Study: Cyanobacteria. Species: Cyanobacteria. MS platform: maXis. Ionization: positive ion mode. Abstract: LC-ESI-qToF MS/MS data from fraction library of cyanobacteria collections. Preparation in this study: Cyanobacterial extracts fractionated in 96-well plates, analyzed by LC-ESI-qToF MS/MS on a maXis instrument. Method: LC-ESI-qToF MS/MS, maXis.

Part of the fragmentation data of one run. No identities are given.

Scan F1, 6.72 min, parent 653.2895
- 215.0876 11
- 259.1156 10
- 277.2387 10
- 279.0873 10
- 299.1461 10
- 362.9309 13
- 380.2949 10
- 447.2682 37
- 448.2772 15
- 465.2264 13
- 466.2322 11
- 477.5242 10
- 503.2414 11
- 518.7317 10
- 535.2714 16
- 549.2806 33
- 566.2908 12
- 579.2530 14
- 617.3964 10
- 649.4695 16
- 650.4464 14
- 653.2966 100

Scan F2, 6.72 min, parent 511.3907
- 144.9582 5
- 214.1197 5
- 214.1546 8
- 288.9265 6
- 307.3764 5
- 374.8890 5
- 425.1895 8
- 425.8175 6
- 437.3016 6
- 443.0925 5
- 466.2375 5
- 480.4465 7
- 482.2803 6
- 482.7874 7
- 487.3323 7
- 508.3328 5
- 508.5429 8
- 508.5727 22
- 509.1946 6
- 509.5491 9
- 509.5867 8
- 511.3954 100

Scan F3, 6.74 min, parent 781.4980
- 200.1677 9
- 227.0567 9
- 278.2169 8
- 301.0907 19
- 315.1117 9
- 469.2769 32
- 471.2134 9
- 497.2931 9
- 541.2916 18
- 555.3085 12
- 560.2837 9
- 567.3028 9
- 579.3647 9
- 644.3655 13
- 679.4017 11
- 680.3976 14
- 685.4161 9
- 693.4191 24
- 763.4904 15
- 764.5825 9
- 779.5053 14
- 781.5054 100

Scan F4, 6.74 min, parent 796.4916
- 158.9639 2
- 216.1392 3
- 217.1420 2
- 218.1379 2
- 320.8584 2
- 523.4558 1
- 581.3658 11
- 582.3619 3
- 584.3712 2
- 607.3812 10
- 608.3884 5
- 609.3845 2
- 632.1139 2
- 731.5081 4
- 732.5165 1
- 792.5339 3
- 793.4618 1
- 793.5165 2
- 793.5533 4
- 794.2635 1
- 794.5501 3
- 796.5005 100

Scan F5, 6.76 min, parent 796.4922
- 216.1428 2
- 217.1442 1
- 218.1366 2
- 226.9572 1
- 362.9366 1
- 430.9320 1
- 467.2829 1
- 480.8923 1
- 513.1276 1
- 565.3488 1
- 581.3674 5
- 582.3705 2
- 583.3717 1
- 607.3832 10
- 608.3857 3
- 624.5083 1
- 660.8222 1
- 731.5054 1
- 781.5646 1
- 793.5249 2
- 794.5432 3
- 796.5026 100

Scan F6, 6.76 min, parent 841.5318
- 219.1019 8
- 226.9512 36
- 227.9587 8
- 228.9603 9
- 274.1958 8
- 400.8943 9
- 430.9153 17
- 489.7258 7
- 539.4071 8
- 563.3522 8
- 593.3191 7
- 625.3936 14
- 634.8771 13
- 645.8832 7
- 651.4078 8
- 700.7411 8
- 702.8652 9
- 778.5582 8
- 780.5286 7
- 838.5803 17
- 839.5511 7
- 841.5372 100

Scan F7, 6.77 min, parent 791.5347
- 156.1395 6
- 172.1176 6
- 188.0836 4
- 213.8144 4
- 216.1420 100
- 217.1465 9
- 218.1398 8
- 233.1925 5
- 276.9476 5
- 308.3720 4
- 313.2838 5
- 495.2150 5
- 581.3709 23
- 582.3715 5
- 607.3828 14
- 608.4429 7
- 622.4562 4
- 736.5026 6
- 787.5104 5
- 788.5093 4
- 788.5550 5
- 789.4723 9

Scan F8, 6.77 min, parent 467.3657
- 155.1118 12
- 198.9986 8
- 226.9526 5
- 264.9335 7
- 271.2382 7
- 367.3528 11
- 373.3230 12
- 382.8377 9
- 383.2155 7
- 388.9359 9
- 399.2544 8
- 433.2455 8
- 444.1662 8
- 447.3088 9
- 448.4290 8
- 460.7672 9
- 464.2844 8
- 465.3105 7
- 467.3707 100

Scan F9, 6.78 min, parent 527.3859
- 226.9550 1
- 243.1242 2
- 252.8738 2
- 278.7153 1
- 291.0753 1
- 300.8904 2
- 315.0117 2
- 322.2474 1
- 351.2355 2
- 362.9300 2
- 404.7561 2
- 414.8716 2
- 445.4046 1
- 446.4082 2
- 523.5975 3
- 524.3600 11
- 524.5973 3
- 524.8672 4
- 525.3310 2
- 525.3704 5
- 525.8604 2
- 527.3936 100

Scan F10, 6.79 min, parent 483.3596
- 199.1163 61
- 226.9531 82
- 230.0394 60
- 262.8707 74
- 268.1594 63
- 346.0299 68
- 349.6709 60
- 369.3763 89
- 371.1796 39
- 420.8553 94
- 437.0688 71
- 448.4244 64
- 449.7486 71
- 468.7807 61
- 480.5430 66
- 481.2548 55
- 481.3440 100
- 481.5859 56

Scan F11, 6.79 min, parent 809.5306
- 130.1592 6
- 149.9554 7
- 172.1406 7
- 302.2070 7
- 327.1024 6
- 395.2362 7
- 419.2199 6
- 474.9622 7
- 524.3081 7
- 570.3297 8
- 582.3519 8
- 594.3320 7
- 608.8796 7
- 649.4175 7
- 672.5004 7
- 676.3661 7
- 763.1792 7
- 805.5050 10
- 805.5970 6
- 806.5184 16
- 807.5261 19
- 809.5372 100

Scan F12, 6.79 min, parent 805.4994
- 128.0496 38
- 171.1380 71
- 184.0686 37
- 217.2000 38
- 247.2019 36
- 285.1406 48
- 313.2799 37
- 314.2740 40
- 400.1532 37
- 497.3067 100
- 499.3318 37
- 521.3209 47
- 637.3911 44
- 677.3856 47
- 677.4262 69
- 716.9473 41
- 719.4313 64
- 759.4647 91
- 760.4651 86
- 787.4899 39
- 801.5074 44
- 801.9777 41

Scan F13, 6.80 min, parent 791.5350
- 167.1075 17
- 175.9525 14
- 216.1423 100
- 219.1738 29
- 249.1738 16
- 250.1486 16
- 306.2193 17
- 306.8988 15
- 373.1881 19
- 385.2865 15
- 386.1189 15
- 424.8575 17
- 521.3414 17
- 534.1967 14
- 607.3741 30
- 634.8623 14
- 651.4120 14
- 652.8400 15
- 787.5054 16
- 789.5093 30
- 789.5599 18
- 791.5281 18

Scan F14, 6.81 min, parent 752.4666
- 106.9482 1
- 216.1387 2
- 217.1411 1
- 218.1371 1
- 221.0880 1
- 226.9521 1
- 271.1514 1
- 313.2798 1
- 370.0645 1
- 519.3364 1
- 537.3391 9
- 538.3450 5
- 563.3566 9
- 564.3572 4
- 565.3549 2
- 586.4588 1
- 586.8251 1
- 745.4857 1
- 749.4865 2
- 749.5579 1
- 750.5134 5
- 752.4737 100

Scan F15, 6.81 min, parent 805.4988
- 101.0253 7
- 226.9554 10
- 245.2278 7
- 373.1142 11
- 423.1968 10
- 497.3050 22
- 498.3132 10
- 550.2371 7
- 569.3234 15
- 637.3946 9
- 651.4075 9
- 677.4199 28
- 720.4470 8
- 747.4722 8
- 759.4628 40
- 760.4684 23
- 787.4898 12
- 788.4983 9
- 801.5375 7
- 802.6223 8
- 803.5367 9
- 805.5073 100

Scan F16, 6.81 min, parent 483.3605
- 139.0535 6
- 183.1837 6
- 192.0197 7
- 228.1953 5
- 231.2053 5
- 263.1057 5
- 279.1600 5
- 282.8829 5
- 303.1480 7
- 334.3285 5
- 344.1327 5
- 380.3408 5
- 390.3998 4
- 431.2668 5
- 431.4198 5
- 449.0978 4
- 468.4427 4
- 480.5404 5
- 481.2559 9
- 481.3502 5
- 481.5471 6
- 483.3646 100

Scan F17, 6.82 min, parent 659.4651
- 142.9404 8
- 226.9555 10
- 230.1475 8
- 232.1231 9
- 252.8779 10
- 270.2386 8
- 285.8527 8
- 312.1953 9
- 317.1337 8
- 320.8763 8
- 380.3718 9
- 435.2142 9
- 453.8801 8
- 468.2626 8
- 476.3424 12
- 494.5847 8
- 540.9084 9
- 549.3412 9
- 656.4467 9
- 657.3537 12
- 657.8742 8
- 659.4676 100

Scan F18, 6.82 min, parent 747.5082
- 164.9302 4
- 177.1499 4
- 199.0933 5
- 205.1248 4
- 212.1670 4
- 216.1414 100
- 217.1449 6
- 218.1373 5
- 226.9534 7
- 271.1578 4
- 298.2754 4
- 389.2486 4
- 414.1898 4
- 477.3363 4
- 537.3405 40
- 538.3507 4
- 563.3516 42
- 564.3557 4
- 615.1381 4
- 678.4828 6
- 730.5435 4
- 745.8226 4

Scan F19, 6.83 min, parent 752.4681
- 208.2093 1
- 211.1571 1
- 216.1413 4
- 218.1427 1
- 226.9491 1
- 311.9606 1
- 313.2730 1
- 315.2097 1
- 351.3028 1
- 535.8723 1
- 537.3381 9
- 538.3441 4
- 539.3414 1
- 563.3558 13
- 564.3626 5
- 587.4679 1
- 749.4914 1
- 749.5685 1
- 750.2278 1
- 750.4131 1
- 750.4989 1
- 752.4756 100

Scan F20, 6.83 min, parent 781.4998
- 185.0424 14
- 226.9483 6
- 302.0930 6
- 315.1039 11
- 343.1229 5
- 357.1527 19
- 429.1767 6
- 483.2164 5
- 495.2937 26
- 496.2999 8
- 511.2518 5
- 511.2708 7
- 526.2969 6
- 528.2801 5
- 567.3152 55
- 568.3206 14
- 569.3201 9
- 610.3761 5
- 653.3896 13
- 763.4954 5
- 764.5036 7
- 781.5114 100

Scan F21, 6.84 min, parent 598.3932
- 129.0559 11
- 139.0914 6
- 142.9409 6
- 226.9501 19
- 241.1416 7
- 259.2056 6
- 268.2996 7
- 299.2669 6
- 306.2020 7
- 311.0720 6
- 311.2615 15
- 312.2911 10
- 345.1505 6
- 366.7769 7
- 419.3138 6
- 437.3234 23
- 581.3566 6
- 582.4578 6
- 595.4081 9
- 596.4326 13
- 596.6486 7
- 598.3993 100

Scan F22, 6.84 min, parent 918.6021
- 181.0789 4
- 185.0446 3
- 227.9526 3
- 294.9450 3
- 327.1961 4
- 362.9293 5
- 404.3040 4
- 522.5974 4
- 537.3152 4
- 568.3096 5
- 569.3157 3
- 622.2672 3
- 642.4382 3
- 692.3925 4
- 713.4564 3
- 781.5212 8
- 782.5300 5
- 822.5254 4
- 915.4934 4
- 915.6771 3
- 916.5346 5
- 918.6147 100

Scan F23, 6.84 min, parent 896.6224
- 226.9528 8
- 264.2687 9
- 265.2545 6
- 272.2582 13
- 282.2781 39
- 300.2882 17
- 317.1736 6
- 520.3424 8
- 536.4954 10
- 538.5171 12
- 554.5165 20
- 555.5219 19
- 556.5191 9
- 572.5243 100
- 573.5275 38
- 574.5437 8
- 689.3979 9
- 734.5842 11
- 791.4988 17
- 792.5023 9
- 893.5851 17
- 894.5904 12

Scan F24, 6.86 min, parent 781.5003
- 185.0455 4
- 203.0470 3
- 226.9504 4
- 301.0887 3
- 357.1551 3
- 389.2735 4
- 429.1772 7
- 457.2021 4
- 483.2220 4
- 495.2983 9
- 527.2861 3
- 567.3173 21
- 568.3205 7
- 569.3235 3
- 609.3717 3
- 610.3724 3
- 652.3774 4
- 653.3853 6
- 655.4042 3
- 778.5161 4
- 779.4995 6
- 781.5097 100

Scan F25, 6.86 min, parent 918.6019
- 158.9676 5
- 166.0853 4
- 167.0922 4
- 226.9513 7
- 241.1138 6
- 242.9320 5
- 289.2517 4
- 355.1739 4
- 357.1606 5
- 400.9938 4
- 494.5707 5
- 510.2466 5
- 567.3122 7
- 712.4843 4
- 764.3677 5
- 781.5048 9
- 782.5113 6
- 862.0557 4
- 914.5207 4
- 914.6901 4
- 915.5500 5
- 918.6133 100

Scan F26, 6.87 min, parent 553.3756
- 158.9670 8
- 199.0912 5
- 226.9532 5
- 255.0129 6
- 299.1886 6
- 347.1972 6
- 413.2683 5
- 422.0036 7
- 446.1479 5
- 464.5467 6
- 477.4248 6
- 502.4640 5
- 506.5538 5
- 509.2851 8
- 509.4063 6
- 523.3976 5
- 542.3922 5
- 550.6234 22
- 551.3203 6
- 551.3934 13
- 551.6379 3
- 553.3831 100

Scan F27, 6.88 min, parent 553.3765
- 95.0925 4
- 111.1185 5
- 175.0953 4
- 295.1629 5
- 298.1620 6
- 298.9219 4
- 311.2958 4
- 313.3144 4
- 322.2359 5
- 328.2292 4
- 344.1918 5
- 380.7795 5
- 456.2489 4
- 513.0087 4
- 529.3907 4
- 550.3212 4
- 550.6166 8
- 551.0356 4
- 551.3420 7
- 551.5262 4
- 551.6614 4
- 553.3802 100

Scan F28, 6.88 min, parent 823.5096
- 158.9640 6
- 202.0765 8
- 226.9514 10
- 228.9536 7
- 277.7520 6
- 278.1866 7
- 311.2396 7
- 344.1438 7
- 349.2026 18
- 362.9216 11
- 497.3063 10
- 567.2773 22
- 649.3576 13
- 650.3599 8
- 686.0666 8
- 744.8611 7
- 816.3425 7
- 819.5352 8
- 820.5356 7
- 820.5804 8
- 821.5436 13
- 823.5190 100

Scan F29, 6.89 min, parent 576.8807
- 81.9126 7
- 101.0653 9
- 133.0834 8
- 201.1174 7
- 267.1723 7
- 289.2407 8
- 311.0431 8
- 357.1144 9
- 357.1482 7
- 375.9448 7
- 442.8656 11
- 509.1348 7
- 510.8430 8
- 521.3356 7
- 533.0481 7
- 561.4545 11
- 562.4266 8
- 570.2025 9
- 573.4197 30
- 573.8928 10
- 574.4142 25
- 576.8874 100

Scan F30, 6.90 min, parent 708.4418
- 167.0298 2
- 184.8951 3
- 226.9464 2
- 302.2268 2
- 493.3118 15
- 494.3165 13
- 494.5705 3
- 495.3202 3
- 497.3187 2
- 519.3268 15
- 520.3314 8
- 554.8677 3
- 555.8900 2
- 573.7810 2
- 632.9484 2
- 641.4195 2
- 641.4730 3
- 648.4367 3
- 689.8638 2
- 705.4885 3
- 706.4873 13
- 708.4480 100

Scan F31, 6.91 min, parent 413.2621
- 101.0032 7
- 105.0713 7
- 204.0714 6
- 236.1606 6
- 289.1694 7
- 296.1002 6
- 301.1242 5
- 303.1374 7
- 340.2011 7
- 345.3184 5
- 348.3128 5
- 356.6517 6
- 371.1620 10
- 410.3954 5
- 410.4660 16
- 411.1940 6
- 411.3110 7
- 411.4666 6
- 413.2658 100

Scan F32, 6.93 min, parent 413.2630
- 160.0373 4
- 173.0579 3
- 187.1073 4
- 214.0816 5
- 329.1205 3
- 334.1941 5
- 337.2057 3
- 338.9841 5
- 339.1490 5
- 339.9190 4
- 343.1239 4
- 347.1296 5
- 347.9977 3
- 371.1619 5
- 371.8470 4
- 394.4131 3
- 410.2500 4
- 410.4728 12
- 411.2390 5
- 411.3027 8
- 411.4821 8
- 413.2665 100

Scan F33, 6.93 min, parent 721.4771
- 121.1046 4
- 155.0816 3
- 167.1046 4
- 200.9538 3
- 226.9553 5
- 243.0732 3
- 276.0501 3
- 311.2601 6
- 362.9281 4
- 373.3182 4
- 413.2664 4
- 521.3374 4
- 529.4368 4
- 556.4681 3
- 657.2848 4
- 702.5947 4
- 706.5597 4
- 716.4080 4
- 718.4781 4
- 719.4932 8
- 719.7996 5
- 721.4862 100

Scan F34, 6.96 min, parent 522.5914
- 142.9380 8
- 184.8884 5
- 195.9387 4
- 252.8779 4
- 270.3161 8
- 298.6812 4
- 303.0892 4
- 311.2881 5
- 320.8634 8
- 341.1968 4
- 343.1220 4
- 381.6926 4
- 385.1685 4
- 388.8537 6
- 405.8690 6
- 473.0419 4
- 480.7904 5
- 483.2764 5
- 492.5644 4
- 519.3182 5
- 520.5790 5
- 522.5975 100

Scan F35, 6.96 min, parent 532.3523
- 133.0812 12
- 158.9655 12
- 162.1234 10
- 226.9526 21
- 237.1833 11
- 243.2282 12
- 253.0868 12
- 348.6810 11
- 364.7018 12
- 382.4550 11
- 485.3391 10
- 495.4349 14
- 496.8090 11
- 496.8622 11
- 520.9678 12
- 529.3221 11
- 529.3911 40
- 529.8167 12
- 529.8671 10
- 530.3806 13
- 530.5389 14
- 532.3567 100

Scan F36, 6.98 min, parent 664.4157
- 158.9628 8
- 184.8894 6
- 212.1026 6
- 242.9173 5
- 277.1447 10
- 315.1656 6
- 362.9206 8
- 365.1974 6
- 398.2308 6
- 449.2852 46
- 450.2906 15
- 456.2307 7
- 466.2372 6
- 475.2994 38
- 476.3102 18
- 501.2440 7
- 549.2776 10
- 616.7856 5
- 661.4399 8
- 661.5366 7
- 662.4628 16
- 664.4199 100

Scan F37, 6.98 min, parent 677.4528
- 158.9622 4
- 200.9495 9
- 229.1005 4
- 256.0198 5
- 268.8461 4
- 289.1012 4
- 306.2387 4
- 376.8975 5
- 445.2756 5
- 472.9204 4
- 477.4264 4
- 534.3503 4
- 598.4550 5
- 600.3795 4
- 608.4813 5
- 609.4634 5
- 640.0714 4
- 642.4348 9
- 646.3953 4
- 674.4886 7
- 674.5598 5
- 677.4579 100

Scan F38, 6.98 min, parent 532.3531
- 117.0909 10
- 172.1032 8
- 175.1264 10
- 215.1479 10
- 226.1043 10
- 226.9549 8
- 243.9450 11
- 254.0571 13
- 294.9366 10
- 329.2530 11
- 380.1496 9
- 414.1443 10
- 466.8845 9
- 472.3872 11
- 518.7974 13
- 528.6793 11
- 529.3970 29
- 529.5495 9
- 529.8660 10
- 530.3080 11
- 530.3760 9
- 532.3546 100

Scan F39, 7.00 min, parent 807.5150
- 133.1085 13
- 181.0451 15
- 185.0401 12
- 301.0879 15
- 302.1003 17
- 315.1071 23
- 362.9298 12
- 374.1099 13
- 385.1846 21
- 413.2682 29
- 423.2781 17
- 497.3059 40
- 569.3304 44
- 597.3497 15
- 639.3673 39
- 640.3721 24
- 670.4167 13
- 679.4173 12
- 791.5239 13
- 804.5184 15
- 805.5088 65
- 807.5201 100

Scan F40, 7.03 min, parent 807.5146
- 181.0543 9
- 226.9560 13
- 301.0918 18
- 315.1102 15
- 374.1163 11
- 413.2646 26
- 414.2693 38
- 469.2607 10
- 497.3113 22
- 498.3125 13
- 513.2617 9
- 541.2871 9
- 569.3394 37
- 570.3257 10
- 583.3484 9
- 625.3928 9
- 639.3843 18
- 680.4406 10
- 722.4695 9
- 790.5088 9
- 805.5015 20
- 807.5242 100

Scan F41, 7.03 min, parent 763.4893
- 127.0403 8
- 135.1207 8
- 136.0499 7
- 158.9657 15
- 160.1204 8
- 187.0965 7
- 226.9550 11
- 231.1753 8
- 285.2397 8
- 313.2719 11
- 373.3029 8
- 441.3262 8
- 467.2561 9
- 494.5723 7
- 495.2863 22
- 509.2605 7
- 557.0646 7
- 575.4851 8
- 659.4198 10
- 687.9503 7
- 761.5042 8
- 763.4966 100

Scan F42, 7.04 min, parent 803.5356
- 145.0516 7
- 226.9520 14
- 245.1253 8
- 294.9411 8
- 346.1257 7
- 362.9219 15
- 373.1074 12
- 391.2815 12
- 401.1285 8
- 413.2662 100
- 414.2684 46
- 425.2142 10
- 485.2650 8
- 497.3071 19
- 499.2471 8
- 569.3237 14
- 639.3702 13
- 677.3933 10
- 679.3961 8
- 680.4423 9
- 790.5179 13
- 800.6833 13

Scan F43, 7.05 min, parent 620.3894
- 97.0997 7
- 133.0855 7
- 153.0533 7
- 158.9111 8
- 163.1458 6
- 229.0797 7
- 337.8485 6
- 405.2579 51
- 406.2672 24
- 413.2704 9
- 414.2581 6
- 422.3737 8
- 431.2789 41
- 432.2781 22
- 451.2336 6
- 585.3597 7
- 617.3839 7
- 617.4284 17
- 618.4258 18
- 618.4811 11
- 618.6212 6
- 620.3924 100

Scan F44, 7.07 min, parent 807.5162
- 226.9511 6
- 333.2031 4
- 362.9232 4
- 377.2651 3
- 413.2657 13
- 414.2714 4
- 497.3075 15
- 569.3181 8
- 611.3699 4
- 639.4039 6
- 679.4379 6
- 681.4223 9
- 682.4143 3
- 721.4467 13
- 722.4572 8
- 723.4644 4
- 761.4792 7
- 762.4816 5
- 789.5029 7
- 803.5657 4
- 805.5316 7
- 807.5241 100

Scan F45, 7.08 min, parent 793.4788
- 51.9120 4
- 131.0889 4
- 141.0716 4
- 173.1152 4
- 201.1566 4
- 226.9523 4
- 313.2707 7
- 373.2444 5
- 469.3005 5
- 491.2581 25
- 492.2567 12
- 497.3118 9
- 535.2910 6
- 543.2865 11
- 544.2979 4
- 630.4774 6
- 661.5305 4
- 749.5219 6
- 789.4542 4
- 790.5326 6
- 791.5192 16
- 793.4831 100

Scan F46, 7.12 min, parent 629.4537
- 72.0355 7
- 110.1095 7
- 185.1332 8
- 213.1575 7
- 235.1315 13
- 264.1813 10
- 294.2094 8
- 313.2736 12
- 340.3587 7
- 443.8706 8
- 454.7915 8
- 467.3767 9
- 598.3925 9
- 598.8891 8
- 612.4154 12
- 626.4413 9
- 626.8488 16
- 627.0691 8
- 627.3487 16
- 627.4563 13
- 627.9016 8
- 629.4577 100

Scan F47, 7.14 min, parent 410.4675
- 152.1414 34
- 209.1484 42
- 219.7877 46
- 245.0593 42
- 277.9108 44
- 301.1403 72
- 302.1367 41
- 371.1583 64
- 372.1669 38
- 387.1974 35
- 394.4019 100
- 407.4816 52
- 408.1648 44
- 408.2774 35

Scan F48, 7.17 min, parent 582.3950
- 122.0941 9
- 131.0754 10
- 158.9608 10
- 226.9558 13
- 242.9272 10
- 251.2034 11
- 310.9167 9
- 354.8653 10
- 368.3667 10
- 377.6985 9
- 413.2750 11
- 442.8780 12
- 447.8991 10
- 461.2740 10
- 462.2704 11
- 483.2762 11
- 514.7917 16
- 562.4528 14
- 564.4606 12
- 579.3372 17
- 579.8463 23
- 582.4004 100

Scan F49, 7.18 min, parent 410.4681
- 97.1037 15
- 131.0868 14
- 158.1446 14
- 167.8771 19
- 192.1796 14
- 225.1424 14
- 245.0284 17
- 253.0804 14
- 298.8943 19
- 343.1329 14
- 358.0852 22
- 367.4163 14
- 371.1660 19
- 377.3814 14
- 394.4037 16
- 410.4702 100

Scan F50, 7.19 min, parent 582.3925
- 115.1143 65
- 158.9591 68
- 177.1580 64
- 214.1340 85
- 221.0970 71
- 226.9486 100
- 227.9491 65
- 287.1430 65
- 311.2581 83
- 311.9318 62
- 378.9064 68
- 387.2648 70
- 429.2734 75
- 432.9259 72
- 521.1996 62
- 547.8361 64
- 548.3439 67
- 561.4835 67
- 562.4675 71
- 574.2014 65
- 579.4683 75
- 580.0960 88

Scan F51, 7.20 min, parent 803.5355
- 201.1598 10
- 226.9508 16
- 243.0906 10
- 253.9044 10
- 301.0916 11
- 362.9191 17
- 411.4851 11
- 413.2664 100
- 414.2687 22
- 419.3170 10
- 430.9118 10
- 486.4710 12
- 544.3716 10
- 570.3216 11
- 681.4322 11
- 721.4423 10
- 722.4555 17
- 761.4734 15
- 762.4880 12
- 800.8496 12
- 801.4816 10
- 803.5466 16

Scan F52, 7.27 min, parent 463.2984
- 111.0429 5
- 140.0760 5
- 149.0716 5
- 149.0984 4
- 182.1131 4
- 199.0975 5
- 214.1803 5
- 226.9503 8
- 243.1131 4
- 309.9942 5
- 311.9348 5
- 326.8854 5
- 337.1669 3
- 356.2871 5
- 375.1384 5
- 377.1835 5
- 460.1076 4
- 461.4190 4
- 463.3014 100

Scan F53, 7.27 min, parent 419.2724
- 137.0938 10
- 147.9972 8
- 157.0527 9
- 211.2142 8
- 216.9245 5
- 218.1182 7
- 303.8965 7
- 321.1470 8
- 329.1632 7
- 340.3478 7
- 349.1935 7
- 417.2626 10
- 417.3016 7
- 419.2755 100

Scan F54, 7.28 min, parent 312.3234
- 69.0935 6
- 87.0015 8
- 94.0667 6
- 102.0961 12
- 109.1012 7
- 111.1121 6
- 158.9639 5
- 186.1826 8
- 235.1402 6
- 246.1134 6
- 267.1948 7
- 293.2409 6
- 310.3061 6
- 312.3262 100

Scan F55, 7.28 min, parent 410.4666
- 94.0705 22
- 133.0971 25
- 134.1022 20
- 189.8033 19
- 219.2070 16
- 268.0281 20
- 272.1488 22
- 301.1415 16
- 302.1333 18
- 331.1845 18
- 334.3090 16
- 343.1245 15
- 345.2629 22
- 364.0708 21
- 368.3473 19
- 371.1613 18
- 391.2098 23
- 394.4066 24
- 408.2682 20
- 410.4692 100

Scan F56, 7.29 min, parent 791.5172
- 158.9601 18
- 189.1789 10
- 211.1189 11
- 226.9545 11
- 313.2793 23
- 314.2829 19
- 319.1462 10
- 331.9603 11
- 345.3593 10
- 491.2665 22
- 492.2569 11
- 497.3075 23
- 531.4259 10
- 536.2830 13
- 536.9308 10
- 592.8248 10
- 609.4650 11
- 726.3541 10
- 726.5633 14
- 758.0239 16
- 789.5153 14
- 791.5280 100

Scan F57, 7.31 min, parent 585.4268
- 176.1052 3
- 184.0601 3
- 199.1720 4
- 228.1713 3
- 241.1563 4
- 292.9107 3
- 311.2957 3
- 329.2502 4
- 409.7750 3
- 453.3884 3
- 471.2386 3
- 478.5327 3
- 517.8110 4
- 554.3478 4
- 582.3182 3
- 582.4013 100
- 582.7139 3
- 582.8297 6
- 582.9036 40
- 583.4052 25
- 583.9061 15
- 585.4302 11

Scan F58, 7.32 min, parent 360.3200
- 73.1018 7
- 158.9388 5
- 158.9663 19
- 164.9250 6
- 167.0298 5
- 178.1497 5
- 217.8744 5
- 225.9970 6
- 226.9518 20
- 280.8747 6
- 358.1509 4
- 360.3227 100

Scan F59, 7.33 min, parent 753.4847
- 145.0968 9
- 183.0866 11
- 217.0967 8
- 226.9492 13
- 287.1527 8
- 325.1572 10
- 348.8070 10
- 359.2152 9
- 413.2610 63
- 414.2673 34
- 420.3112 8
- 433.3146 9
- 516.0417 11
- 588.4697 9
- 591.5246 8
- 683.4208 8
- 709.3723 8
- 710.5234 12
- 749.4569 12
- 749.5220 12
- 751.5084 13
- 753.4858 100

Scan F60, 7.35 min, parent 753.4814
- 168.1013 6
- 226.9702 5
- 227.0602 6
- 230.9298 5
- 242.9207 5
- 276.1918 5
- 360.3176 9
- 375.3427 7
- 408.3257 5
- 413.2628 41
- 414.2660 18
- 415.2747 10
- 474.3188 6
- 509.7275 6
- 514.3115 5
- 616.2874 5
- 691.5046 6
- 750.3938 7
- 750.5074 6
- 751.4603 7
- 751.7027 5
- 753.4874 100
